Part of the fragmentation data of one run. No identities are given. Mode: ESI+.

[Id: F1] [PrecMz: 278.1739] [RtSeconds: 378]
91.0143: 611, 105.0327: 515, 115.0178: 150, 117.0347: 621, 129.0346: 193, 155.0556: 449, 178.0508: 287, 179.0572: 339, 191.0608: 999, 192.0658: 312,
203.0612: 260, 204.0700: 281, 205.0806: 545, 217.0820: 178, 218.0860: 608, 233.1113: 842, 234.1129: 163, 278.1743: 273

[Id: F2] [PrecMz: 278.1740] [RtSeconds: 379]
91.0146: 298, 105.0327: 376, 117.0352: 541, 129.0368: 207, 141.0370: 113, 153.0429: 102, 155.0549: 265, 178.0520: 230, 179.0587: 270, 191.0603: 999,
192.0649: 121, 193.0743: 103, 203.0631: 193, 204.0688: 296, 205.0776: 460, 218.0873: 448, 233.1120: 522, 278.1735: 298

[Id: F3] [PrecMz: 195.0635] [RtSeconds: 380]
69.0020: 28, 83.0192: 118, 110.0354: 201, 111.0408: 43, 123.0092: 149, 138.0345: 999, 139.0373: 43, 150.9370: 35, 154.0455: 49, 195.0630: 253

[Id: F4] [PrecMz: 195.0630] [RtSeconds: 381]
83.0178: 69, 109.0041: 62, 110.0349: 326, 111.0202: 39, 123.0080: 137, 138.0342: 999, 139.0381: 109, 154.0445: 60, 195.0630: 223

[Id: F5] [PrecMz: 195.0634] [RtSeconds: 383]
70.0200: 70, 83.0178: 180, 109.0056: 88, 110.0359: 352, 123.0093: 274, 124.0777: 48, 138.0340: 999, 195.0645: 197

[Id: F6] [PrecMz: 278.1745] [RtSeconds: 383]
91.0145: 445, 105.0333: 537, 117.0348: 550, 129.0366: 324, 141.0417: 83, 155.0564: 355, 178.0514: 272, 179.0595: 236, 191.0604: 999, 192.0668: 180,
203.0634: 396, 204.0690: 279, 205.0787: 591, 206.0817: 77, 218.0877: 661, 219.0906: 109, 233.1123: 787, 278.1722: 366

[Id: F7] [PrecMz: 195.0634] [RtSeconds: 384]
83.0190: 57, 109.0037: 52, 110.0352: 368, 123.0090: 129, 138.0347: 999, 139.0370: 59, 154.0467: 61, 195.0648: 332

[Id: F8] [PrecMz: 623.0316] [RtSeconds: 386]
125.9591: 73, 228.9625: 85, 269.9210: 74, 289.9268: 87, 331.9409: 153, 351.9490: 114, 391.9661: 66, 393.9620: 227, 413.9700: 175, 415.9627: 124,
455.9808: 276, 457.9771: 70, 475.9886: 180, 477.9839: 399, 540.0035: 999, 541.0047: 94, 558.0139: 324, 623.0304: 824

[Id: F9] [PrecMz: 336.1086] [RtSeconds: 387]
90.9362: 119, 104.9549: 888, 172.9490: 69, 184.8600: 153, 185.8640: 41, 186.9709: 175, 308.0769: 64, 336.1077: 999

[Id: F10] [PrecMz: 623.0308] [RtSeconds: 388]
228.9625: 156, 269.9175: 54, 289.9265: 92, 291.9219: 64, 331.9390: 146, 351.9536: 101, 393.9624: 256, 413.9706: 191, 415.9645: 192, 455.9805: 186,
457.9759: 78, 475.9876: 284, 477.9838: 395, 540.0034: 999, 541.0091: 77, 558.0129: 314, 559.0256: 55, 623.0320: 888

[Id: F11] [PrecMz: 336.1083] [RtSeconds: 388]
90.9353: 55, 104.9554: 999, 175.0070: 47, 184.8644: 120, 185.8622: 49, 186.9688: 156, 254.9647: 34, 308.0780: 70, 336.1086: 676

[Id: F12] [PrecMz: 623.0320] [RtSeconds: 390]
228.9626: 98, 287.9328: 65, 289.9270: 136, 290.9099: 60, 291.9270: 63, 331.9404: 193, 351.9480: 85, 353.9432: 75, 393.9597: 238, 413.9693: 123,
415.9622: 164, 455.9834: 198, 475.9905: 214, 477.9844: 377, 540.0037: 999, 541.0046: 116, 558.0142: 292, 623.0300: 933

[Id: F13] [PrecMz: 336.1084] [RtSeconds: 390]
90.9369: 59, 104.9552: 999, 105.9603: 47, 172.9567: 53, 184.8639: 268, 185.8627: 72, 186.9697: 288, 308.0722: 77, 336.1069: 868

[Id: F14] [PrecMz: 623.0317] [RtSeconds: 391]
228.9609: 86, 269.9193: 70, 289.9254: 69, 329.9478: 59, 331.9419: 132, 351.9504: 85, 353.9428: 71, 393.9613: 224, 413.9686: 132, 415.9642: 137,
455.9810: 182, 457.9734: 87, 475.9886: 305, 477.9854: 367, 540.0032: 999, 541.0062: 102, 558.0141: 295, 623.0317: 807

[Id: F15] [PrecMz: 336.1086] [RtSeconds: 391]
104.9550: 999, 172.9499: 75, 184.8649: 170, 186.9699: 116, 254.9649: 48, 308.0732: 64, 336.1078: 754

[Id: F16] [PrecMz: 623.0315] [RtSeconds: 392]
125.9575: 71, 228.9632: 78, 289.9284: 102, 329.9459: 78, 331.9396: 173, 351.9488: 82, 353.9441: 63, 393.9589: 274, 413.9683: 161, 415.9666: 150,
455.9810: 235, 457.9756: 64, 475.9867: 285, 477.9845: 361, 540.0025: 999, 541.0090: 95, 558.0162: 307, 623.0303: 891

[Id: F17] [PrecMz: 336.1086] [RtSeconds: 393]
90.9358: 102, 104.9554: 640, 172.9525: 58, 184.8631: 174, 186.9693: 185, 254.9650: 47, 308.0784: 58, 336.1079: 999

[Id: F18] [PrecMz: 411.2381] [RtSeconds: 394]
104.9546: 160, 166.9801: 49, 176.9873: 45, 184.8628: 283, 186.9741: 52, 329.2290: 999, 330.2331: 92

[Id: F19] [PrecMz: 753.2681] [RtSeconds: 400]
184.8611: 93, 324.7920: 65, 519.2636: 153, 525.3574: 90, 554.3708: 98, 612.9167: 89, 613.4442: 68, 685.4501: 174, 686.4424: 139, 699.4741: 83,
728.4930: 88, 737.5045: 80, 738.5070: 139, 738.7549: 178, 739.0009: 128, 750.2753: 116, 753.2682: 999

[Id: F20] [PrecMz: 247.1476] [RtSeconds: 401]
80.9071: 63, 107.0222: 57, 120.0482: 27, 124.0525: 999, 125.0554: 80, 148.0562: 338, 165.0864: 127, 166.9792: 37, 184.8622: 42

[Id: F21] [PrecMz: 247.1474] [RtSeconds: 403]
80.9043: 38, 104.9552: 36, 107.0244: 84, 124.0529: 999, 125.0540: 65, 148.0568: 304, 165.0858: 102

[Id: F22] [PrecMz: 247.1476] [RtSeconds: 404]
80.9060: 44, 107.0247: 68, 120.0457: 52, 124.0534: 999, 125.0548: 46, 148.0565: 216, 165.0868: 116, 184.8656: 85, 189.0881: 43

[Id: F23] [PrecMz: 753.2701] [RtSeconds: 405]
184.8620: 54, 228.9644: 46, 346.7769: 85, 371.2324: 42, 409.2586: 70, 415.9327: 57, 438.2802: 53, 474.3088: 55, 496.3305: 45, 519.2562: 85,
554.8671: 69, 685.4383: 130, 738.5125: 76, 738.7586: 146, 739.0094: 125, 739.2525: 61, 749.5629: 41, 753.2698: 999

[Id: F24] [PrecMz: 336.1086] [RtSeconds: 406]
90.9363: 65, 93.0310: 29, 97.0645: 38, 104.9552: 442, 114.0558: 28, 121.0663: 30, 135.0841: 31, 172.9535: 47, 184.8637: 229, 185.8617: 46,
186.9704: 103, 254.9618: 43, 308.0741: 68, 336.1077: 999

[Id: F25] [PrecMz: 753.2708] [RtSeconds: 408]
184.8608: 42, 254.9644: 33, 284.8015: 38, 409.7610: 39, 446.7066: 58, 467.3036: 41, 474.3202: 41, 519.2542: 66, 525.3411: 39, 670.9547: 36,
685.4328: 86, 686.4317: 33, 699.4788: 54, 728.4985: 32, 738.5081: 60, 738.7593: 141, 739.0028: 105, 753.2700: 999

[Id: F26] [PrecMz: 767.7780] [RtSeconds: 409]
102.0902: 74, 519.2560: 158, 685.4376: 412, 686.4433: 120, 738.7690: 68, 753.0168: 176, 753.2631: 349, 753.5215: 396, 753.7750: 191, 754.0149: 129,
764.0308: 135, 764.2748: 290, 764.5229: 298, 764.7794: 139, 765.0273: 78, 765.2680: 65, 765.3215: 67, 767.7805: 999

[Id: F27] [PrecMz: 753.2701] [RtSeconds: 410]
184.8635: 54, 438.2768: 37, 447.2874: 45, 454.9568: 41, 519.2599: 63, 583.8919: 37, 612.4134: 57, 685.4429: 83, 686.4482: 52, 699.4751: 40,
738.5035: 73, 738.7539: 69, 739.0108: 71, 739.2612: 56, 739.5020: 40, 749.7587: 37, 750.2647: 34, 753.2694: 999

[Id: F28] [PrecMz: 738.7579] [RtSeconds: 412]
184.8663: 78, 228.9617: 184, 347.7869: 87, 438.2804: 103, 446.7066: 90, 505.3343: 75, 506.6884: 78, 612.9122: 78, 685.4205: 94, 738.7581: 999

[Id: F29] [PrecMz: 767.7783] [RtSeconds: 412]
184.8634: 163, 228.9621: 122, 473.9695: 88, 519.2549: 298, 685.4359: 555, 686.4441: 168, 699.4822: 86, 753.0181: 320, 753.2649: 398, 753.5135: 367,
753.7682: 305, 754.2598: 89, 764.0188: 112, 764.2667: 212, 764.5283: 458, 764.7794: 316, 765.0289: 142, 767.7817: 999

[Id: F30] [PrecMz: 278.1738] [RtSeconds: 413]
84.0410: 139, 91.0149: 430, 105.0332: 510, 117.0348: 650, 129.0376: 238, 155.0557: 288, 178.0502: 322, 179.0586: 386, 191.0608: 999, 192.0658: 199,
193.0750: 150, 203.0621: 263, 204.0692: 474, 205.0782: 402, 217.0785: 175, 218.0869: 632, 233.1121: 617, 278.1728: 237

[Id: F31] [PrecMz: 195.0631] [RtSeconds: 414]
83.0187: 160, 98.0204: 36, 109.0045: 47, 110.0352: 338, 123.0093: 117, 138.0347: 999, 139.0363: 43, 195.0636: 217

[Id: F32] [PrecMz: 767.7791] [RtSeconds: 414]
102.0901: 59, 268.9783: 84, 435.2814: 78, 519.2578: 92, 520.2589: 56, 685.4348: 365, 686.4368: 91, 753.0123: 190, 753.2760: 294, 753.5202: 246,
753.7740: 188, 764.0261: 111, 764.2714: 282, 764.5248: 244, 764.7795: 128, 765.0270: 123, 765.2802: 59, 767.7816: 999

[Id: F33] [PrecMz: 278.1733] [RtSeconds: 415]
91.0137: 318, 105.0332: 440, 115.0182: 174, 117.0344: 466, 129.0363: 246, 155.0558: 440, 178.0513: 371, 179.0602: 346, 191.0603: 999, 192.0677: 161,
203.0615: 295, 204.0696: 392, 205.0775: 392, 217.0776: 141, 218.0862: 673, 233.1119: 599, 234.1169: 182, 278.1751: 174

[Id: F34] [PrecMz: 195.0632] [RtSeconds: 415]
70.0202: 38, 109.0032: 49, 110.0348: 168, 111.0181: 34, 123.0082: 137, 124.0131: 32, 138.0343: 999, 195.0629: 167

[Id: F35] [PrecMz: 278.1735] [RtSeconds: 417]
91.0148: 342, 105.0325: 510, 117.0341: 791, 129.0348: 166, 155.0564: 418, 178.0516: 267, 179.0570: 338, 190.0517: 130, 191.0600: 999, 192.0678: 137,
193.0763: 180, 203.0623: 251, 204.0680: 250, 205.0764: 583, 217.0782: 142, 218.0864: 557, 233.1125: 393, 278.1717: 240

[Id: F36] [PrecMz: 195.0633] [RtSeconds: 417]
70.0202: 33, 81.0050: 50, 83.0191: 61, 109.0011: 56, 110.0344: 209, 123.0079: 170, 124.0147: 33, 138.0341: 999, 139.0370: 114, 154.0395: 38,
195.0620: 315

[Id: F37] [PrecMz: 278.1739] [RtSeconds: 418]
91.0145: 414, 103.0167: 100, 105.0321: 388, 117.0351: 549, 118.0396: 103, 129.0372: 211, 155.0556: 262, 178.0507: 289, 179.0600: 205, 191.0603: 999,
192.0684: 170, 193.0721: 125, 203.0624: 285, 204.0679: 297, 205.0783: 542, 218.0867: 708, 233.1117: 610, 278.1729: 221

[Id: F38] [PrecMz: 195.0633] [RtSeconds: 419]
83.0186: 100, 109.0044: 33, 110.0349: 286, 123.0085: 109, 124.0781: 34, 138.0344: 999, 195.0635: 245

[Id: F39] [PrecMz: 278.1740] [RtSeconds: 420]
91.0146: 495, 105.0329: 431, 115.0181: 168, 117.0347: 727, 129.0362: 203, 155.0564: 345, 178.0513: 185, 179.0602: 306, 191.0609: 999, 192.0657: 308,
193.0776: 130, 203.0613: 289, 204.0697: 356, 205.0780: 433, 217.0769: 126, 218.0865: 484, 233.1130: 807, 278.1743: 340

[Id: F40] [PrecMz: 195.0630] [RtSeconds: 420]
109.0040: 48, 110.0355: 231, 123.0069: 123, 138.0340: 999, 195.0645: 232

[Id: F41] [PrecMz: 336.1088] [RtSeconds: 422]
104.9555: 679, 172.9516: 69, 175.0061: 40, 184.8635: 321, 185.8624: 39, 186.9711: 176, 202.8736: 38, 254.9653: 36, 308.0733: 58, 336.1083: 999

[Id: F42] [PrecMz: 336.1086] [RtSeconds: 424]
104.9558: 488, 172.9506: 114, 184.8642: 377, 185.8608: 64, 186.9686: 154, 254.9599: 49, 308.0762: 118, 336.1085: 999

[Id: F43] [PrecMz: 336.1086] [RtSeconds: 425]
90.9359: 95, 104.9553: 456, 105.9585: 61, 184.8640: 410, 185.8639: 49, 186.9697: 125, 254.9694: 37, 308.0747: 45, 336.1088: 999

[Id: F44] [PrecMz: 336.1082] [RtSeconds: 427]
90.9365: 50, 104.9551: 573, 105.9595: 35, 172.9516: 32, 175.0080: 32, 182.8707: 29, 184.8631: 236, 185.8621: 43, 186.9674: 66, 254.9674: 32,
336.1072: 999

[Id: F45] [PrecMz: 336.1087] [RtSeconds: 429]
90.9370: 96, 104.9554: 999, 175.0056: 70, 184.8636: 471, 185.8650: 70, 186.9698: 140, 254.9643: 50, 308.0719: 110, 336.1081: 979

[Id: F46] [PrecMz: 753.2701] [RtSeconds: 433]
117.0578: 18, 346.7832: 15, 409.2597: 22, 438.2840: 20, 467.3007: 13, 496.3217: 14, 519.2590: 26, 520.2596: 14, 583.3900: 20, 587.5453: 37,
685.4376: 42, 686.4390: 21, 738.5072: 47, 738.7575: 101, 739.0081: 68, 739.2596: 36, 750.5226: 17, 753.2693: 999

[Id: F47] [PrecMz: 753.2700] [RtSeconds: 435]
184.8611: 19, 467.3059: 23, 519.2645: 29, 520.2578: 20, 525.3444: 22, 554.3618: 24, 583.3945: 23, 587.5503: 30, 612.4113: 31, 641.9421: 18,
685.4374: 76, 686.4423: 35, 738.5072: 39, 738.7563: 82, 739.0052: 78, 739.2599: 37, 739.5090: 31, 753.2700: 999

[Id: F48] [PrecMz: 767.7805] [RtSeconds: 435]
102.0894: 41, 519.2620: 36, 685.4388: 231, 686.4416: 122, 687.4446: 30, 753.0205: 244, 753.2687: 282, 753.5189: 207, 753.7682: 228, 754.0214: 81,
764.0302: 65, 764.2744: 230, 764.5303: 249, 764.7800: 188, 765.0276: 99, 765.2789: 41, 765.5176: 38, 767.7787: 999

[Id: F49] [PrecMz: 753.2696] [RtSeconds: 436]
184.8632: 21, 435.2748: 25, 467.2965: 20, 496.3292: 19, 519.2579: 34, 554.3774: 19, 583.3838: 20, 587.5475: 26, 612.9172: 19, 641.4304: 26,
685.4376: 68, 686.4431: 33, 738.5118: 46, 738.7598: 81, 739.0121: 61, 739.2685: 37, 750.5106: 24, 753.2687: 999

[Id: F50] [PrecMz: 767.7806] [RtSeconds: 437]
409.2612: 39, 435.2764: 39, 519.2607: 66, 685.4357: 248, 686.4431: 90, 687.4445: 43, 753.0204: 210, 753.2704: 359, 753.5191: 285, 753.7695: 205,
754.0248: 88, 764.0309: 102, 764.2754: 270, 764.5269: 254, 764.7768: 148, 765.0314: 78, 765.3217: 31, 767.7776: 999

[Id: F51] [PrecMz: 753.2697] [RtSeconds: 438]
409.2550: 24, 467.3024: 22, 496.3322: 22, 519.2558: 37, 525.3494: 19, 554.3687: 19, 587.5468: 21, 612.4153: 36, 641.4362: 31, 670.9573: 21,
685.4358: 70, 686.4439: 34, 738.5063: 46, 738.7526: 54, 739.0098: 51, 739.2652: 42, 750.0251: 21, 753.2690: 999

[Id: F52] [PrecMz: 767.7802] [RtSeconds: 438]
102.0903: 35, 519.2564: 43, 641.4346: 34, 685.4376: 243, 686.4425: 134, 687.4416: 42, 753.0184: 200, 753.2687: 342, 753.5197: 321, 753.7714: 183,
754.0239: 87, 764.0261: 78, 764.2749: 195, 764.5246: 251, 764.7813: 138, 765.0226: 94, 765.2828: 58, 767.7799: 999

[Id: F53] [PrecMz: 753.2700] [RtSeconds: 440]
254.9649: 23, 366.8049: 14, 409.2592: 21, 467.8008: 13, 519.2546: 19, 554.3676: 14, 587.5493: 21, 612.4180: 17, 641.4377: 13, 670.4722: 17,
685.4378: 67, 686.4399: 50, 738.5040: 37, 738.7610: 73, 739.0071: 37, 739.2617: 39, 739.5101: 27, 753.2683: 999

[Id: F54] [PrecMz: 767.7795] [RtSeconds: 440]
102.0895: 31, 438.2809: 31, 519.2550: 45, 685.4377: 237, 686.4420: 113, 753.0212: 212, 753.2723: 313, 753.5202: 267, 753.7711: 224, 754.0222: 83,
764.0162: 55, 764.2739: 247, 764.5265: 229, 764.7728: 186, 765.0311: 78, 765.2816: 55, 765.5153: 40, 767.7806: 999

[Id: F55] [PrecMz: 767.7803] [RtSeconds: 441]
102.0896: 56, 496.3252: 41, 519.2603: 60, 685.4389: 326, 686.4377: 129, 738.7578: 39, 753.0175: 241, 753.2661: 337, 753.5229: 265, 753.7701: 196,
754.0164: 95, 764.0244: 71, 764.2756: 169, 764.5273: 283, 764.7825: 189, 765.0266: 80, 765.2827: 54, 767.7803: 999

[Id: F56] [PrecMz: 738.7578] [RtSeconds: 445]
184.8616: 86, 186.9697: 111, 228.9630: 112, 254.9597: 40, 266.8724: 43, 455.2988: 80, 467.3002: 46, 477.1944: 44, 496.8209: 61, 519.2609: 127,
554.3658: 40, 587.5426: 105, 588.5453: 70, 642.4432: 41, 685.4396: 43, 698.9758: 46, 736.2911: 44, 738.7568: 999

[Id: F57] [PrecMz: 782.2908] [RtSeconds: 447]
738.5060: 431, 738.7593: 615, 739.0103: 527, 739.2617: 340, 753.2696: 231, 764.2759: 220, 764.7815: 201, 767.5318: 398, 767.7805: 668, 768.0314: 575,
768.2810: 352, 778.5359: 330, 778.7870: 999, 779.0379: 775, 779.2883: 754, 779.5393: 321, 779.7939: 212, 782.2889: 936

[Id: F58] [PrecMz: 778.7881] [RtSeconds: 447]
186.9703: 163, 228.9612: 156, 268.9794: 93, 738.5041: 456, 738.7567: 603, 739.0101: 343, 739.2604: 212, 764.0244: 158, 764.5220: 160, 767.5326: 212,
767.7839: 116, 775.0298: 187, 775.2799: 269, 775.5292: 303, 775.7817: 274, 776.0335: 254, 776.2839: 91, 778.7857: 999

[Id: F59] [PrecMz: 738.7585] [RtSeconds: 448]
184.8669: 89, 186.9710: 66, 196.9687: 41, 228.9613: 52, 254.9658: 48, 371.2285: 54, 454.9524: 64, 493.6577: 59, 519.2600: 63, 520.2625: 52,
525.3575: 58, 554.3746: 104, 587.5555: 144, 588.5487: 72, 612.4079: 56, 685.4242: 48, 736.3221: 53, 738.7580: 999

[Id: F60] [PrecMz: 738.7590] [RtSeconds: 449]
74.0526: 54, 104.9555: 89, 184.8616: 78, 186.9708: 88, 214.9462: 65, 228.9658: 87, 254.9654: 63, 268.9814: 110, 366.8100: 53, 380.2332: 62,
415.9323: 87, 435.2683: 64, 496.3320: 66, 519.2536: 67, 555.3784: 49, 587.5525: 130, 612.4065: 85, 738.7572: 999

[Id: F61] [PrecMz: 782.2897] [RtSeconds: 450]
738.5085: 478, 738.7608: 569, 739.0092: 336, 739.2590: 361, 739.5071: 231, 753.0147: 227, 764.2750: 221, 764.5293: 302, 767.5330: 441, 767.7778: 669,
768.0276: 593, 768.2824: 516, 778.5366: 293, 778.7899: 655, 779.0361: 909, 779.2864: 649, 779.5444: 274, 782.2904: 999

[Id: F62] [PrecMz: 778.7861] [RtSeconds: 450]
254.9620: 87, 467.3051: 94, 738.5101: 256, 738.7581: 326, 739.0043: 386, 739.2613: 231, 739.4973: 121, 764.0076: 95, 764.2786: 138, 764.5242: 220,
767.5187: 144, 767.7831: 158, 775.2791: 248, 775.5351: 415, 775.7820: 251, 776.0312: 101, 777.1160: 115, 778.7840: 999

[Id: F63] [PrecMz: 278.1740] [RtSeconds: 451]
91.0144: 345, 105.0328: 584, 117.0353: 610, 129.0369: 132, 141.0383: 119, 155.0562: 453, 178.0513: 225, 179.0589: 261, 190.0543: 114, 191.0606: 999,
192.0666: 275, 193.0749: 115, 203.0604: 292, 204.0689: 312, 205.0778: 480, 218.0867: 603, 233.1124: 591, 278.1737: 230

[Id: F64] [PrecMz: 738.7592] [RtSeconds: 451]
74.0531: 58, 104.9532: 55, 186.9694: 120, 228.9631: 75, 254.9651: 82, 268.9858: 68, 323.1477: 65, 396.9211: 49, 435.2850: 60, 447.2923: 47,
554.3710: 61, 587.5459: 127, 588.5483: 57, 612.9145: 50, 641.4336: 48, 699.4847: 50, 735.8810: 53, 738.7584: 999

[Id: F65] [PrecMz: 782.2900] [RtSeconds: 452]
738.5068: 309, 738.7594: 583, 739.0078: 553, 739.2562: 259, 753.5187: 200, 764.2741: 356, 764.5237: 242, 767.5256: 544, 767.7825: 795, 768.0310: 543,
768.2812: 404, 778.5436: 301, 778.7864: 999, 779.0397: 946, 779.2878: 779, 779.5341: 247, 779.7875: 210, 782.2860: 933

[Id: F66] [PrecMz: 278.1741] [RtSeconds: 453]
91.0150: 422, 105.0322: 592, 117.0349: 555, 129.0363: 229, 141.0389: 82, 155.0564: 410, 178.0516: 265, 179.0586: 297, 191.0602: 999, 192.0652: 224,
193.0757: 154, 203.0632: 169, 204.0699: 241, 205.0784: 604, 217.0781: 96, 218.0866: 505, 233.1125: 682, 278.1734: 270

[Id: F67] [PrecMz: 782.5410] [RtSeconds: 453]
738.5074: 356, 738.7593: 573, 739.0103: 381, 739.2659: 224, 753.2717: 427, 764.0302: 270, 764.2791: 343, 764.5323: 306, 767.5299: 639, 767.7781: 979,
768.0310: 804, 768.2834: 497, 768.5298: 294, 778.7856: 627, 779.0386: 907, 779.2859: 844, 779.5384: 463, 782.5431: 999

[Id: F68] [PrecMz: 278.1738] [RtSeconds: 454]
91.0147: 331, 105.0327: 522, 115.0200: 140, 117.0361: 452, 129.0362: 295, 155.0559: 331, 178.0524: 300, 179.0591: 379, 191.0603: 999, 192.0676: 237,
193.0742: 116, 203.0640: 280, 204.0679: 206, 205.0784: 455, 217.0786: 107, 218.0867: 482, 233.1117: 615, 278.1721: 240

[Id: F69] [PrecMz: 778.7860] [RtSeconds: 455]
186.9726: 105, 670.4602: 112, 738.5096: 587, 738.7596: 495, 739.0071: 331, 739.2561: 170, 739.5114: 166, 764.2792: 227, 764.5260: 143, 767.5203: 119,
767.7814: 222, 768.2764: 107, 775.0377: 121, 775.2899: 320, 775.5333: 301, 775.7880: 207, 776.0342: 143, 778.7879: 999

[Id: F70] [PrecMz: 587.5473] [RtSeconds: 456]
104.9545: 29, 166.9799: 10, 172.9525: 21, 175.0035: 7, 176.0390: 17, 184.8625: 36, 186.9709: 33, 254.9643: 10, 262.8497: 9, 266.8717: 8,
284.7971: 10, 308.8658: 6, 519.2559: 105, 520.2618: 30, 585.4291: 6, 585.5392: 7, 587.5475: 999

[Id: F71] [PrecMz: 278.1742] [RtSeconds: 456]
91.0146: 469, 105.0324: 419, 115.0191: 119, 117.0344: 622, 129.0364: 143, 155.0564: 338, 178.0500: 241, 179.0576: 299, 191.0607: 999, 192.0664: 195,
193.0766: 181, 203.0624: 297, 204.0699: 260, 205.0776: 452, 218.0869: 420, 233.1116: 568, 234.1172: 100, 278.1735: 263

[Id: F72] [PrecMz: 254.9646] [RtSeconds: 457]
90.9364: 199, 104.9558: 999, 172.9532: 126, 175.0065: 104, 186.9689: 54

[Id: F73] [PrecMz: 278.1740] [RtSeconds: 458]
91.0144: 470, 105.0324: 670, 117.0352: 785, 129.0366: 149, 155.0566: 394, 178.0514: 361, 179.0582: 494, 191.0608: 999, 192.0653: 310, 193.0756: 259,
203.0622: 231, 204.0696: 369, 205.0770: 587, 206.0797: 120, 217.0784: 142, 218.0877: 704, 233.1114: 849, 278.1733: 296

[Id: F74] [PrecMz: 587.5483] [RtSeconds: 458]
90.9380: 14, 104.9554: 30, 132.9514: 12, 172.9515: 21, 175.0061: 12, 176.0393: 28, 184.8634: 59, 186.9687: 36, 226.8565: 9, 268.9786: 8,
519.2574: 132, 520.2617: 70, 521.2659: 22, 585.5298: 15, 587.5468: 999

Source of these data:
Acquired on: impact HD
Run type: pooled QC
Data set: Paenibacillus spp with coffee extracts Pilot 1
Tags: Paenibacillus, Coffee
